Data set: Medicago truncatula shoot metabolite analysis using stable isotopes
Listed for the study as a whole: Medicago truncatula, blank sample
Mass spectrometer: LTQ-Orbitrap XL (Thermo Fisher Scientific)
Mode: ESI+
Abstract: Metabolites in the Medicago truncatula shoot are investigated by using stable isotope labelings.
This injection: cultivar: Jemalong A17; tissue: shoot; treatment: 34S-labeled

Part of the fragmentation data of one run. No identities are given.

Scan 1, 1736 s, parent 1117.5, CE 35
small (below 20%): [310.4,438.6,643.5,690.4,709.6,749.3,874.1,937.0,1031.6,1035.2,1055.3,1086.2]
large (above 20% of base peak): [446.1,454.6,456.4,464.1,465.1,468.9,613.1,614.4,671.4,744.4,761.5,777.5,812.0,825.7,839.3,851.8,872.3,892.2,902.0,956.0,967.4,972.2,1060.5,1100.5]

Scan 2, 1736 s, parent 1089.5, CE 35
small (below 20%): [437.6,487.3,537.4,558.3,623.5,648.6,781.3,810.7,840.9,841.6,844.8,883.8,895.0,913.5,931.8,990.2,1000.9,1004.6,1027.9]
large (above 20% of base peak): [409.6,455.3,613.0,619.5,631.1,773.1,780.3,795.5,801.5,817.1,862.6,906.8,909.4,983.2,987.6,1045.7,1071.8]

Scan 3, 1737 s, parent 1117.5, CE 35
small (below 20%): [365.3,391.4,429.1,446.7,447.3,464.9,469.0,472.7,473.4,483.0,585.1,595.3,630.4,649.0,697.3,725.3,733.0,811.0,901.3,909.2,954.4]
large (above 20% of base peak): [409.3,437.4,455.3,567.5,613.2,631.0,641.3,715.0,743.3,761.2,779.1,891.1,919.1,937.0,955.0]

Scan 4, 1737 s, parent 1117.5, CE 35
small (below 20%): [663.3,810.7,900.4]
large (above 20% of base peak): [437.4,455.1,465.1,473.0,483.0,567.4,568.1,585.7,599.2,612.9,630.1,631.2,689.1,704.7,744.2,758.8,761.1,776.2,815.8,817.3,819.2,891.1,918.6,924.1,937.7,1014.8,1030.4,1055.0,1072.5,1073.2,1074.6,1075.8,1100.5]

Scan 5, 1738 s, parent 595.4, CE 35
small (below 20%): [177.3,293.4,328.9,329.5,368.9,384.9,407.6,419.4,449.9,470.7,474.9,486.9,490.9,491.6,505.2,507.3,509.2,514.7,519.4,529.5,533.3,536.8,540.5,541.2,545.4,549.4,551.3,552.3,563.1,564.8,567.4,575.4,577.6,578.4]
large (above 20% of base peak): [558.9,576.8]

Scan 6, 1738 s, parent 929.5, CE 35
small (below 20%): [467.3,531.2,545.3,555.3,572.5,625.8,634.5,635.3,647.6,657.4,705.4,721.3,722.7,729.9,763.2,799.2,853.5,866.0,868.8,873.7,883.3,911.8,912.5]
large (above 20% of base peak): [607.4,671.2,723.6,724.4,735.4,748.2,766.4,844.5,867.4,879.6,885.3,896.6,911.0]

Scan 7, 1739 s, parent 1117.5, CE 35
small (below 20%): [365.2,391.5,397.3,447.0,465.2,473.2,483.2,585.2,595.3,630.4,641.2,649.0,697.2,725.5,733.1,811.0,873.3,900.7,901.4,908.9,918.7,954.5]
large (above 20% of base peak): [409.2,437.4,455.2,567.4,613.2,631.1,715.2,743.2,761.1,779.1,891.1,919.3,937.0,955.1]

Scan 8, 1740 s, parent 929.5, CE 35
small (below 20%): [376.4,488.6,495.5,505.8,600.8,617.6,659.5,672.2,700.8,704.1,723.3,735.5,738.3,746.3,760.6,767.2,783.5,787.5,798.4,808.8,844.3,855.4,877.0,881.6,883.3,900.4,911.5]
large (above 20% of base peak): [467.4,523.7,776.5,867.5,884.7,885.5,893.3,896.6,910.8]

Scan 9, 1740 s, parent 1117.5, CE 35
small (below 20%): [455.5,456.4,468.8,579.9,596.3,613.8,614.9,631.2,631.8,692.6,723.6,787.1,811.0,884.6,908.9,926.3,975.0,1030.7,1068.6,1074.4,1082.4]
large (above 20% of base peak): [415.2,427.0,437.3,696.2,761.8,840.8,910.4,936.7,954.7,956.3,970.4,1072.4,1097.7,1100.2,1108.8]

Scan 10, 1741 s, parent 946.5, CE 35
small (below 20%): [391.6,457.5,565.1,589.5,639.6,650.8,698.8,702.7,713.3,730.1,732.5,745.4,783.5,785.2,796.3,847.7,861.5,865.6,883.5,887.8,897.6,903.5,910.8,914.3,916.6,924.2]
large (above 20% of base peak): [455.5,473.2,634.9,766.9,902.4,907.7,908.5,927.8,928.5,930.0]

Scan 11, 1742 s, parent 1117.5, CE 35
small (below 20%): [365.3,391.4,397.4,409.4,427.3,447.0,454.8,465.0,473.0,482.9,585.3,595.3,649.0,697.4,725.3,733.1,778.5,811.0,883.1,901.3,908.9,919.0,936.4]
large (above 20% of base peak): [437.3,455.4,567.5,613.3,631.0,641.3,715.2,743.2,761.2,779.2,891.0,937.2,955.0]

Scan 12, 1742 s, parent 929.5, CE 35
small (below 20%): [285.2,395.2,401.5,415.2,585.5,663.1,668.7,740.4,743.3,751.3,766.4,799.4,801.8,803.9,807.3,841.5,895.5]
large (above 20% of base peak): [455.3,464.3,597.5,602.8,742.2,749.3,753.5,783.2,805.1,852.2,869.5,884.9,885.7,903.7,907.3,909.0,911.6,919.1,920.4]

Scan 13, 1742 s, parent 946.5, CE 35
large (above 20% of base peak): [284.5,323.2,348.3,391.2,409.5,411.2,454.8,457.2,473.0,473.6,602.5,634.5,635.4,655.7,680.5,684.4,712.5,731.3,744.2,761.4,766.8,770.0,806.6,828.5,861.4,874.1,883.4,887.0,897.2,898.5,900.6,902.6,921.5,927.8,928.6,930.8]

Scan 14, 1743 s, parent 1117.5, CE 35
small (below 20%): [455.2,761.3,840.3,876.2,1070.8,1100.6]
large (above 20% of base peak): [428.3,438.5,456.5,477.5,539.3,594.8,596.4,631.1,645.4,678.7,680.3,708.9,744.8,762.6,779.9,785.4,827.4,892.1,901.7,910.6,952.0,956.0,962.7,1028.4,1033.5,1042.0,1074.2,1074.8,1082.5,1086.4]

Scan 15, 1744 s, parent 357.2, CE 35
small (below 20%): [207.2,321.1]
large (above 20% of base peak): [235.0,253.1,338.9]

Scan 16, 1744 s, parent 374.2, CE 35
small (below 20%): [253.0,312.8,339.0,342.2,358.3]
large (above 20% of base peak): [235.1,356.9]

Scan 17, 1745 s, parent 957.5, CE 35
small (below 20%): [315.9,378.7,385.3,401.2,419.3,551.8,561.1,598.1,607.3,613.4,619.6,631.0,645.5,681.6,685.5,695.4,702.1,733.7,761.3,781.6,795.3,811.1,825.8,853.8,871.6,872.4,899.4,907.2,914.7,922.3,938.5,939.6]
large (above 20% of base peak): [455.6,911.3,913.5,925.1]

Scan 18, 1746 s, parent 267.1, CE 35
small (below 20%): [124.1,193.2,235.1]
large (above 20% of base peak): [209.1,249.1]

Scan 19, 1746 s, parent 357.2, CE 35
small (below 20%): [207.2,339.0]
large (above 20% of base peak): [235.0,253.1]

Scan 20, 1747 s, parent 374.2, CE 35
small (below 20%): [253.1,312.7,338.4,339.1,358.2]
large (above 20% of base peak): [235.0,356.9]

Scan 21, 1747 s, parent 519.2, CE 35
small (below 20%): [271.2,295.2,313.2,335.1,337.2,361.2,371.1,379.2,391.1,433.5,465.2,483.1,501.1]
large (above 20% of base peak): [475.4]

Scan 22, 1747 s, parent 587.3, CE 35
small (below 20%): [187.2,290.3,303.2,339.2,349.1,369.3,371.2,373.3,394.1,395.2,399.2,403.5,407.2,439.5,447.3,455.3,478.5,499.3,523.4,527.4,533.2,536.5,542.8,550.8,551.5,555.1]
large (above 20% of base peak): [321.1,419.3,421.4,437.3,465.4,483.3,501.2,541.1,543.4,569.2]

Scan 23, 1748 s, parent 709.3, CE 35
small (below 20%): [493.2,506.0,519.7,542.3,552.2,554.3,586.4,645.2,659.2,663.2,664.3,665.3,673.1,676.6,690.4,691.3]
large (above 20% of base peak): [677.2]

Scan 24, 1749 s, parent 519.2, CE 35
small (below 20%): [161.2,231.2,335.2,337.2,353.0,361.3,379.2,391.2,397.3,409.1,433.4,465.1,498.3,499.0]
large (above 20% of base peak): [271.1,295.3,313.1,371.1,475.4,476.3,483.1,501.1]

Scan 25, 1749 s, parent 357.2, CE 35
small (below 20%): [207.3,217.2,321.0]
large (above 20% of base peak): [235.0,253.0,339.1]

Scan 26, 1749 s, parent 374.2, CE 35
small (below 20%): [253.1,312.8,338.9,342.3]
large (above 20% of base peak): [235.0,356.9,358.3]

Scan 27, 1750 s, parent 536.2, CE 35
small (below 20%): [313.2,371.0,483.2,501.1,504.4,517.6]
large (above 20% of base peak): [519.0]

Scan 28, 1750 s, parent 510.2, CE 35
small (below 20%): [353.3,482.2]
large (above 20% of base peak): [478.2]

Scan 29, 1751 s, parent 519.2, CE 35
small (below 20%): [271.2,295.2,313.2,335.2,337.2,353.1,361.3,371.1,379.3,391.1,433.5,465.1,498.4,501.1]
large (above 20% of base peak): [475.4,476.4,483.1]

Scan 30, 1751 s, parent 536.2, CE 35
small (below 20%): [313.2,371.0,483.2,501.2,504.3]
large (above 20% of base peak): [519.0]

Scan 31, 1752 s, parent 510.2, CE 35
small (below 20%): [353.3,482.2]
large (above 20% of base peak): [478.2]

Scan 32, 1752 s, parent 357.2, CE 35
small (below 20%): [283.2,311.1,321.2,347.8]
large (above 20% of base peak): [235.0,253.1,339.1]

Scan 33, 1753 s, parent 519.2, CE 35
small (below 20%): [271.3,295.2,313.2,337.2,371.2,379.2,433.4,483.1,501.1]
large (above 20% of base peak): [475.3,476.3]

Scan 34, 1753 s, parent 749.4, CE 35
small (below 20%): [229.2,247.2,327.3,381.3,391.2,447.4,452.4,455.4,523.1,551.6,569.2,587.1,589.5,590.4,593.1,601.6,608.3,614.4,651.7,663.3,702.0,703.5,704.6,713.5,716.8,732.4]
large (above 20% of base peak): [419.4,421.4,437.3,465.3,483.4,607.4,645.2,705.5,730.4,731.3]

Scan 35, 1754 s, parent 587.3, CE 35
small (below 20%): [187.2,199.2,247.2,303.3,309.4,321.2,327.3,339.0,353.2,371.3,375.5,393.4,407.4,409.3,423.3,425.3,439.1,446.6,447.4,455.5,505.9,523.6,525.2,527.3,541.1,545.4,551.4,568.7]
large (above 20% of base peak): [419.3,421.4,437.3,465.4,483.3,501.0,543.3,569.3]

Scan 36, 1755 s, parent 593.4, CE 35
small (below 20%): [237.1,273.4,287.0,289.2,309.2,345.2,371.5,380.3,381.4,393.5,401.6,443.7,448.1,451.2,470.1,471.2,491.1,503.4,505.3,509.3,511.4,513.5,531.5,539.0,540.6,545.2,547.4,556.6,557.4,561.0,567.8,576.2,584.2]
large (above 20% of base peak): [495.4,549.3,575.1]

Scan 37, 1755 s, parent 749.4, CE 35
small (below 20%): [233.2,247.1,307.3,353.3,371.3,420.6,438.3,447.3,466.1,482.6,523.3,569.1,573.3,586.9,599.2,607.6,661.7,663.0,685.3,703.5,704.4,705.4,712.8,713.7,715.1,716.4,729.2,730.3,731.2,732.4]
large (above 20% of base peak): [419.4,421.4,437.3,465.2,483.2,645.3]

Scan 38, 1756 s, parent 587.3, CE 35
small (below 20%): [173.3,187.1,201.3,247.2,267.4,279.3,309.3,339.5,353.3,375.4,393.3,403.4,411.5,425.4,437.3,439.2,447.3,506.3,517.0,523.3,525.2,527.4,541.3,541.9,545.5,551.2,555.2,567.4,577.8]
large (above 20% of base peak): [419.3,421.4,465.2,483.2,501.1,543.1,569.2]

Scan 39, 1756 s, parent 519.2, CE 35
small (below 20%): [433.5,483.0,501.2]
large (above 20% of base peak): [475.4]

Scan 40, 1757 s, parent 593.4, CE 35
small (below 20%): [287.2,288.9,297.9,315.2,324.6,327.2,329.3,331.3,345.4,399.4,408.7,419.2,446.9,469.6,470.3,472.2,485.0,505.3,509.2,512.9,531.2,539.0,546.9,548.2,564.8,573.1,576.4,580.5,584.2]
large (above 20% of base peak): [495.4,513.5,549.3,557.1,560.9,574.8,575.5]
